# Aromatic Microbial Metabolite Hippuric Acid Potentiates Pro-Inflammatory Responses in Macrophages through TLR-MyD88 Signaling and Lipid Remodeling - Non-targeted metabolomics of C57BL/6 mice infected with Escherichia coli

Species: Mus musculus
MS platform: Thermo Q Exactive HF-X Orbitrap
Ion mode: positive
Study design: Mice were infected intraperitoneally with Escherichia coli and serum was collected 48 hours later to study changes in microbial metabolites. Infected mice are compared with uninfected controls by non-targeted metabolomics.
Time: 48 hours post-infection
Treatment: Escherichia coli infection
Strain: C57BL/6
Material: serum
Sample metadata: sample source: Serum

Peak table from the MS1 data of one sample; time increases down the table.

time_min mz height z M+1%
1.77 213.1126 7.2e5 - -
1.77 266.1604 7.0e5 - -
1.77 555.3652 6.0e5 - -
1.77 324.2022 5.4e5 - -
1.77 232.1549 4.9e5 - -
1.77 504.3097 4.4e5 - -
1.77 186.1130 3.2e5 - -
1.78 55.1480 5.9e6 - -
1.78 156.1119 1.6e6 - -
1.78 278.1604 7.9e5 - -
1.78 480.2789 7.1e5 - -
1.78 122.0968 7.1e5 - -
1.78 111.0444 6.6e5 - -
1.78 157.0864 6.0e5 - -
1.78 131.0706 5.8e5 - -
1.78 568.3666 5.4e5 - -
1.78 568.3147 5.2e5 - -
1.78 245.1389 3.9e5 - -
1.78 248.0957 3.4e5 - -
1.80 347.2219 1.6e6 - -
1.80 448.3431 1.1e6 - -
1.80 533.3266 7.2e5 - -
1.80 524.3918 7.1e5 - -
1.80 282.1375 5.5e5 - -
1.80 506.3605 4.8e5 - -
1.80 462.2684 4.3e5 - -
1.80 590.3826 4.1e5 - -
1.80 136.1054 3.9e5 - -
1.80 117.0913 3.7e5 - -
1.80 116.0710 3.4e5 - -
1.80 75.5486 3.3e5 - -
1.82 58.2625 4.8e6 - -
1.82 424.3428 4.0e6 1 31
1.82 63.1478 2.0e6 - -
1.82 480.3095 1.9e6 1 20
1.82 131.0912 1.7e6 - -
1.82 63.1483 1.5e6 - -
1.82 60.4812 1.5e6 - -
1.82 570.3568 1.3e6 1 52
1.82 58.3739 1.3e6 - -
1.82 142.0852 6.7e5 - -
1.82 538.3877 6.7e5 - -
1.82 566.3243 6.3e5 - -
1.82 63.2593 6.2e5 - -
1.82 136.0835 5.8e5 - -
1.82 422.3274 5.7e5 - -
1.82 201.1126 5.7e5 - -
1.82 63.2598 3.8e5 - -
1.82 438.2987 2.9e5 - -
1.84 184.0738 4.7e6 - -
1.84 58.2629 3.4e6 - -
1.84 58.0385 2.3e6 - -
1.84 216.1236 2.0e6 - -
1.84 330.3372 1.7e6 - -
1.84 131.0928 1.4e6 - -
1.84 360.3752 1.1e6 - -
1.84 60.4817 1.1e6 - -
1.84 508.3773 9.9e5 - -
1.84 58.3744 9.6e5 - -
1.84 130.5873 9.0e5 - -
1.84 166.0867 8.8e5 - -
1.84 283.1758 8.5e5 - -
1.84 550.3880 7.9e5 - -
1.84 142.0834 7.2e5 - -
1.84 130.5889 6.8e5 - -
1.84 284.1861 6.7e5 - -
1.84 446.3275 5.3e5 - -
1.84 131.3421 4.6e5 - -
1.84 131.3436 4.4e5 - -
1.84 136.0851 4.3e5 - -
1.84 156.1388 4.2e5 - -
1.84 493.1410 3.1e5 - -
1.84 499.5720 3.1e5 - -
1.86 104.1073 3.3e6 - -
1.86 130.0835 2.6e6 - -
1.86 130.0851 2.2e6 - -
1.86 57.9261 1.9e6 - -
1.86 57.9265 1.5e6 - -
1.86 420.2598 1.3e6 - -
1.86 130.3344 6.9e5 - -
1.86 480.3457 6.8e5 - -
1.86 272.2588 6.5e5 - -
1.86 130.3359 5.6e5 - -
1.86 502.3290 5.6e5 - -
1.86 58.1500 5.2e5 - -
1.86 348.2257 5.1e5 - -
1.86 689.5606 4.8e5 - -
1.86 216.1964 4.4e5 - -
1.86 470.3848 4.1e5 - -
1.86 275.1692 3.2e5 - -
1.86 142.3344 3.1e5 - -
1.86 75.5480 2.9e5 - -
1.88 57.8150 5.4e6 - -
1.88 398.3273 4.7e6 1 27
1.88 124.0835 3.8e6 - -
1.88 124.0850 3.3e6 - -
1.88 55.2599 2.1e6 - -
1.88 396.3116 1.5e6 1 27
1.88 253.1553 1.0e6 - -
1.88 124.3343 9.7e5 - -
